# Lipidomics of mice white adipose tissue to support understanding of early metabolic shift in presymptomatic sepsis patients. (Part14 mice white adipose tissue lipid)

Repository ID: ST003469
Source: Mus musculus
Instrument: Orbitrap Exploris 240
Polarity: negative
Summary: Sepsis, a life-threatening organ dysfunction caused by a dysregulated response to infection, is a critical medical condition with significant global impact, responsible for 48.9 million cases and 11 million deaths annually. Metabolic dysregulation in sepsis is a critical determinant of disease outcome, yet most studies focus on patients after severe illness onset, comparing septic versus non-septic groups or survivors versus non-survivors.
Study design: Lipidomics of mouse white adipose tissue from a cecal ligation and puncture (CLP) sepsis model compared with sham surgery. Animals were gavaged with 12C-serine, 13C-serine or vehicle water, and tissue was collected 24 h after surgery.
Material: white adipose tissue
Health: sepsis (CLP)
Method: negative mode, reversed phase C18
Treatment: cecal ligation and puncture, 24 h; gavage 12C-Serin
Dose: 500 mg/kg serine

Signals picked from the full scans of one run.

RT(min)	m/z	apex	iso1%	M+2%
4.79	203.087	8.0e5	-	-
4.80	892.084	5.9e6	78	94
4.80	902.113	2.8e6	77	66
4.82	884.053	7.3e6	62	50
4.82	888.049	9.3e5	-	-
4.96	789.144	3.2e6	67	61
4.96	916.007	2.3e6	66	48
4.96	671.099	2.1e6	64	50
4.96	743.139	2.0e6	71	55
4.96	914.009	2.0e6	73	-
4.96	905.113	1.3e6	72	69
4.96	924.037	1.0e6	79	99
5.19	704.026	2.7e6	53	97
5.19	714.054	2.5e6	57	71
5.19	695.130	2.5e6	53	35
5.19	708.021	1.0e6	48	18
5.19	724.083	8.0e5	52	39
5.33	743.139	1.0e7	70	58
5.33	878.032	4.6e6	76	89
5.33	870.001	3.4e6	60	53
5.33	868.003	2.9e6	71	-
5.33	857.131	2.4e6	67	-
5.33	859.109	2.1e6	71	62
5.33	806.134	1.8e6	79	62
5.33	779.115	1.7e6	73	89
5.33	888.061	1.2e6	72	64
5.33	202.079	1.1e6	13	-
5.45	822.070	2.0e6	60	109
5.46	813.175	1.5e6	68	47
5.46	832.099	1.3e6	67	78
5.58	743.139	1.6e6	65	56
5.59	878.032	1.8e6	76	90
5.59	870.001	1.2e6	62	47
5.59	859.105	9.2e5	70	59
5.59	868.003	8.9e5	75	-
5.88	893.155	7.9e5	83	70
6.01	878.032	1.8e6	66	85
6.01	868.003	1.6e6	64	107
6.01	743.139	1.4e6	71	53
6.01	789.144	1.3e6	80	60
6.01	859.104	1.1e6	75	58
6.01	857.131	8.6e5	75	-
6.12	856.040	8.6e5	63	47
6.13	797.165	9.5e5	68	44
6.13	854.042	7.7e5	69	-
6.15	994.048	9.2e5	70	-
6.16	729.177	6.6e6	64	51
6.16	521.082	8.7e5	51	30
6.17	967.103	5.2e6	-	-
6.20	877.215	2.6e7	80	68
6.20	239.060	1.6e7	-	-
6.20	947.178	8.6e6	83	74
6.20	956.074	5.4e6	83	-
6.20	202.079	2.6e6	15	-
6.20	241.056	1.5e6	-	-
6.20	903.211	9.5e5	92	63
6.21	313.078	6.8e6	19	13
6.21	958.072	6.8e6	66	-
6.21	223.028	6.6e6	-	-
6.21	968.101	5.7e6	64	40
6.21	966.103	5.6e6	-	-
6.21	867.186	3.7e6	82	96
6.21	976.132	2.7e6	94	70
6.21	240.059	2.3e6	8	7
6.21	894.205	1.5e6	90	78
6.21	224.027	9.2e5	15	-
6.21	203.087	7.7e5	-	-
6.22	962.069	1.2e6	38	15
6.35	729.177	9.7e6	68	52
6.35	810.034	5.5e6	54	43
6.35	808.037	4.9e6	68	-
6.35	593.122	4.5e6	58	43
6.35	797.165	3.2e6	69	-
6.35	719.149	2.8e6	64	82
6.35	799.142	2.7e6	77	54
6.35	683.172	2.0e6	63	46
6.35	746.168	1.6e6	57	43
6.36	818.065	4.6e6	69	87
6.36	828.094	9.6e5	69	58
6.40	826.560	8.9e5	50	18
6.58	808.037	1.1e7	67	109
6.58	202.079	3.1e6	12	-
6.58	203.087	1.0e6	-	-
6.58	831.043	8.8e5	64	68
6.58	749.166	7.6e5	-	-
6.59	818.065	1.8e7	70	82
6.59	799.138	9.6e6	69	53
6.59	797.165	3.5e6	78	-
6.59	816.070	1.1e6	66	-
6.59	755.174	1.1e6	70	49
6.60	828.094	7.7e6	68	54
6.60	683.172	7.5e6	70	52
6.60	719.149	5.0e6	62	74
6.60	746.168	3.6e6	57	43
6.60	640.128	8.4e5	-	-
6.60	773.068	7.7e5	53	84
6.62	593.122	4.6e7	58	42
6.63	740.546	1.8e6	43	13
6.63	639.128	1.6e6	-	-
6.72	546.189	1.5e6	38	98
6.83	747.565	2.0e6	41	11
6.88	850.559	9.1e5	50	20
7.07	782.637	1.1e6	44	13
7.22	896.089	2.3e6	66	106
7.22	887.193	1.5e6	68	55
7.22	906.118	1.2e6	71	87
7.22	888.058	1.2e6	60	55
7.39	826.560	2.0e6	48	15
7.39	762.507	1.5e6	49	15
7.39	219.845	7.8e5	-	-
7.56	202.079	8.8e5	11	-
7.57	933.106	2.7e6	-	-
7.58	743.139	4.5e6	74	55
7.58	922.077	2.8e6	85	99
7.58	903.153	1.9e6	77	62
7.58	947.181	1.6e6	74	64
7.58	869.165	1.3e6	73	100
7.59	896.184	8.9e5	80	61
7.60	932.105	3.5e6	-	-
7.60	934.104	2.4e6	50	27
7.69	871.183	7.7e5	68	-
7.70	667.141	3.8e6	64	48
7.70	873.157	1.3e6	76	63
7.70	595.100	8.2e5	57	48
7.71	802.560	1.1e7	47	13
7.71	206.973	3.0e6	-	-
7.71	902.113	3.0e6	73	56
7.71	892.084	2.6e6	78	94
7.71	884.053	7.7e5	67	44
7.72	870.547	8.9e5	54	17
7.94	828.575	2.2e6	48	15
7.96	738.507	1.1e6	46	12
8.08	1032.091	6.7e6	-	-
8.08	1021.197	6.6e6	91	84
8.08	1042.120	5.7e6	-	-
8.08	1040.122	5.2e6	-	-
8.08	1030.093	4.7e6	90	-
8.08	1044.118	2.6e6	-	-
8.08	1050.151	2.2e6	92	-
8.08	1035.089	2.2e6	62	32
8.09	387.097	8.2e5	29	29
8.11	951.233	1.5e7	94	83
8.11	239.060	3.6e6	-	-
8.11	941.205	2.4e6	78	101
8.11	968.223	1.2e6	91	80
8.12	313.078	5.3e6	24	14
8.12	1041.122	4.5e6	-	-
8.12	1043.120	3.8e6	-	-
8.12	223.028	2.2e6	-	-
8.12	202.079	1.6e6	-	-
8.12	1045.118	1.3e6	-	-
8.13	1033.091	4.7e6	83	-
8.17	764.523	1.1e6	54	14
8.22	922.077	2.5e6	86	106
8.22	903.152	1.5e6	85	66
8.22	896.184	1.0e6	87	66
8.23	743.139	1.1e7	69	55
8.23	797.604	5.5e6	45	13
8.23	947.181	3.4e6	74	64
8.23	932.105	3.4e6	82	72
8.23	869.165	2.0e6	79	94
8.23	833.189	1.3e6	79	63
8.30	714.507	2.8e6	48	11
8.37	746.512	1.5e6	49	14
8.50	748.309	1.8e6	46	102
8.51	758.338	7.7e5	49	-
8.56	740.523	1.9e6	48	13
9.00	775.328	1.1e6	-	-
9.00	775.457	8.2e5	44	15
9.01	703.496	3.1e6	43	11
9.01	776.322	2.5e6	44	-
9.01	771.484	1.2e6	48	14
9.01	702.499	7.7e5	-	-
9.06	774.325	2.5e6	-	-
9.06	722.513	2.0e6	42	11
9.07	784.353	1.5e6	-	-
9.07	786.351	1.0e6	-	-
9.07	778.320	8.9e5	-	-
9.30	778.560	1.1e6	44	12
9.33	774.325	7.8e5	-	-
9.43	698.294	7.9e5	40	97
9.58	972.106	1.8e6	67	54
9.58	961.212	1.2e6	80	71
9.58	980.135	1.1e6	82	98
9.59	804.575	3.0e6	51	13
9.61	970.108	1.3e6	84	-
9.78	582.510	9.3e5	41	9
9.85	790.539	1.2e6	56	14
9.88	854.591	1.5e6	54	16
10.01	734.338	1.1e6	-	-
10.02	219.845	8.1e5	-	-
10.04	724.309	2.5e6	40	95
10.04	653.481	1.1e6	36	9
10.04	728.304	8.3e5	37	-
10.26	830.591	7.5e6	52	15
10.27	206.973	3.0e6	5	-
10.28	965.195	1.5e6	88	88
10.34	751.458	1.2e6	46	-
10.36	1025.161	2.2e6	100	101
10.38	679.496	5.2e6	40	10
10.38	752.322	2.8e6	43	36
10.38	760.353	1.9e6	45	69
10.38	751.328	1.3e6	-	-
10.38	678.499	1.3e6	-	-
10.38	747.484	9.9e5	45	13
10.43	750.325	2.9e6	-	-
10.52	743.139	1.5e6	67	59
10.57	1109.108	2.1e6	-	-
10.57	1119.137	1.7e6	-	-
10.57	1042.242	1.4e6	-	-
10.58	223.028	2.4e6	-	-
10.58	387.097	1.3e6	29	-
10.58	1093.240	1.0e6	-	-
10.59	202.079	1.4e6	14	-
10.59	1127.173	1.4e6	57	24
10.60	1095.216	4.7e6	103	88
10.60	239.060	3.2e6	-	-
10.60	1043.243	1.5e6	85	54
10.61	1025.252	1.5e7	94	91
10.61	766.539	4.1e6	48	-
10.61	313.078	3.5e6	24	14
10.61	1017.222	2.3e6	68	48
10.61	1015.224	2.0e6	97	-
10.61	1094.241	9.3e5	-	-
10.61	1120.136	9.0e5	-	-
10.62	1116.139	6.7e6	70	49
10.62	1106.110	5.6e6	76	61
10.62	1114.141	5.4e6	97	-
10.62	1104.112	3.6e6	93	-
10.62	1124.170	2.9e6	85	87
10.62	1110.106	1.3e6	-	-
10.85	219.845	7.7e5	-	-
10.93	1025.252	1.1e6	93	84
10.98	304.914	1.4e6	-	-
11.00	705.512	9.6e6	43	11
11.02	704.515	2.2e6	-	-
11.02	651.476	1.6e6	-	-
11.02	806.426	9.4e5	46	13
11.03	796.398	1.6e6	46	44
11.03	661.505	1.0e6	44	12
11.03	235.926	7.9e5	5	-
11.05	777.473	8.8e5	-	-
11.05	249.978	7.7e5	-	-
11.06	776.340	2.8e6	46	101
11.06	742.539	2.4e6	45	12
11.06	786.369	1.8e6	48	68
11.06	773.499	1.1e6	44	-
11.18	219.845	8.4e5	-	-
12.55	728.322	2.5e6	-	-
12.55	736.353	1.3e6	42	65
12.55	727.328	1.0e6	-	-
12.55	730.320	8.9e5	-	-
12.58	655.496	1.3e6	40	10
12.59	726.325	2.6e6	-	-
12.59	729.325	1.1e6	-	-
12.62	1054.155	1.0e6	-	-
12.66	1056.154	1.0e6	70	45
12.66	1055.156	9.1e5	-	-
12.66	1046.124	8.8e5	66	-
12.71	832.606	8.5e5	-	-
12.90	1011.200	1.7e6	88	83
12.96	752.340	2.5e6	42	103
12.96	756.336	9.1e5	40	-
12.97	764.367	8.8e5	-	-
13.08	1079.188	8.1e5	103	89
13.11	965.195	6.0e6	87	81
13.12	875.145	2.1e6	88	73
13.12	749.499	8.6e5	43	12
13.13	762.369	1.4e6	48	-
13.15	772.398	1.3e6	47	38
13.16	681.512	9.6e6	41	10
13.16	680.515	2.2e6	-	-
13.16	782.427	1.3e6	43	-
13.16	325.184	1.3e6	19	-
13.16	311.169	1.1e6	-	-
13.16	637.505	1.0e6	51	-
13.16	235.926	1.0e6	-	-
13.16	339.200	9.3e5	23	-
13.17	627.476	3.0e6	40	36
13.17	593.122	9.4e5	60	39
13.18	1175.178	8.1e5	-	-
13.19	1176.179	9.7e5	108	-
13.20	1188.159	3.2e6	93	-
13.20	1091.240	2.6e6	73	49
13.21	1190.157	3.8e6	70	53
13.21	1198.188	3.6e6	117	105
13.21	1180.126	3.0e6	71	68
13.21	1090.243	2.2e6	-	-
13.21	1117.270	2.1e6	95	70
13.21	1089.242	1.9e6	-	-
13.21	1071.166	1.8e6	-	-
13.21	1116.270	1.7e6	-	-
13.21	1178.123	1.7e6	116	-
13.21	203.087	1.6e6	-	-
13.22	1099.271	1.1e8	102	100
13.22	239.060	3.4e7	-	-
13.22	223.028	2.9e7	-	-
13.22	313.078	1.3e7	20	14
13.22	202.079	5.5e6	12	-
13.22	387.097	5.0e6	31	17
13.22	240.058	4.3e6	10	11
13.22	241.056	3.9e6	-	-
13.22	224.027	3.8e6	10	12
13.22	225.025	3.3e6	-	-
13.22	1167.258	2.9e6	110	109
13.22	1072.168	2.2e6	88	57
13.22	297.047	2.1e6	18	21
13.22	1115.210	1.7e6	57	61
13.22	242.943	1.0e6	-	-
13.23	965.194	1.3e7	88	81
13.23	875.145	5.0e6	77	82
13.23	803.104	8.5e5	62	62
13.25	744.554	2.3e6	44	12
13.25	1086.220	1.4e6	81	55
13.26	663.520	3.9e6	46	12
13.26	778.356	2.4e6	51	84
13.26	1085.219	1.1e6	-	-
13.26	636.557	9.2e5	49	-
13.27	707.527	1.2e7	41	10
13.27	653.491	6.1e6	41	38
13.27	706.531	2.7e6	-	-
13.27	808.442	2.1e6	49	14
13.27	249.978	1.3e6	-	-
13.27	491.359	1.2e6	35	13
13.27	248.960	9.6e5	-	-
13.29	1011.200	3.4e6	89	81
13.29	1086.129	9.6e5	85	69
13.29	775.515	9.2e5	45	-
13.29	798.414	9.1e5	47	39
13.29	893.155	9.1e5	86	72
13.29	1085.129	8.8e5	-	-
13.30	788.385	1.0e6	48	67
13.42	1025.162	8.7e6	96	93
13.42	1013.199	2.8e6	58	36
13.42	1115.211	1.4e6	111	-
13.42	1139.154	1.2e6	97	92
13.45	951.233	1.8e6	90	78
13.47	1011.200	3.0e6	95	-
13.51	965.195	9.4e6	90	84
13.51	1079.188	2.9e6	106	96
13.51	1001.171	1.7e6	84	106
13.51	1028.191	1.2e6	96	91
13.52	875.145	3.5e6	77	72
13.52	1100.089	1.2e6	87	107
13.55	941.205	1.2e6	91	-
13.56	951.233	9.0e6	88	79
13.56	1019.221	2.4e6	87	88
13.56	943.203	1.4e6	66	43
13.56	815.178	9.2e5	-	-
13.56	816.178	8.1e5	71	36
13.58	1120.143	2.0e6	78	65
13.58	1118.145	1.4e6	88	-
13.58	1128.175	1.1e6	79	100
13.58	1110.116	8.3e5	95	82
13.59	969.191	2.2e6	-	-
13.59	1109.248	9.3e5	99	98
13.62	1011.199	2.2e6	83	94
13.62	1252.149	1.7e6	121	-
13.63	1163.262	3.5e6	100	-
13.63	1254.148	3.0e6	81	73
13.63	202.079	2.8e6	9	-
13.63	1190.280	2.6e6	93	97
13.63	203.087	8.4e5	-	-
13.64	1173.290	3.6e7	110	-
13.64	223.028	1.2e7	-	-
13.64	239.060	1.1e7	-	-
13.64	313.078	5.5e6	25	11
13.64	1165.260	4.6e6	85	68
13.64	1243.262	3.5e6	98	94
13.64	1272.207	1.8e6	106	89
13.64	240.059	1.8e6	-	-
13.64	1241.276	1.7e6	120	-
13.64	224.027	1.5e6	10	-
13.64	297.047	1.3e6	23	17
13.64	241.057	1.1e6	-	-
13.64	225.025	1.1e6	-	-
13.64	387.097	9.6e5	29	14
13.64	1200.287	8.5e5	69	53
13.65	857.675	6.3e6	52	17
13.65	1264.177	3.6e6	78	60
13.65	1262.179	2.6e6	104	-
13.65	925.662	1.1e6	80	16
13.67	831.659	3.3e6	53	13
13.67	815.178	1.9e6	73	68
13.67	743.139	1.3e6	64	52
13.68	1116.212	3.5e6	95	61
13.68	1115.211	3.1e6	-	-
13.68	1025.161	1.9e6	98	89
13.69	206.973	1.4e6	-	-
13.69	657.512	1.4e6	41	11
13.69	738.369	9.6e5	37	54
13.69	730.338	8.9e5	41	43
13.69	728.341	8.0e5	46	-
13.73	764.385	8.3e5	47	87
13.75	683.528	5.7e6	42	9
13.75	754.356	1.5e6	47	95
13.75	682.530	1.4e6	-	-
13.75	249.978	1.2e6	-	-
13.75	629.491	9.9e5	39	38
13.75	774.414	8.9e5	45	37
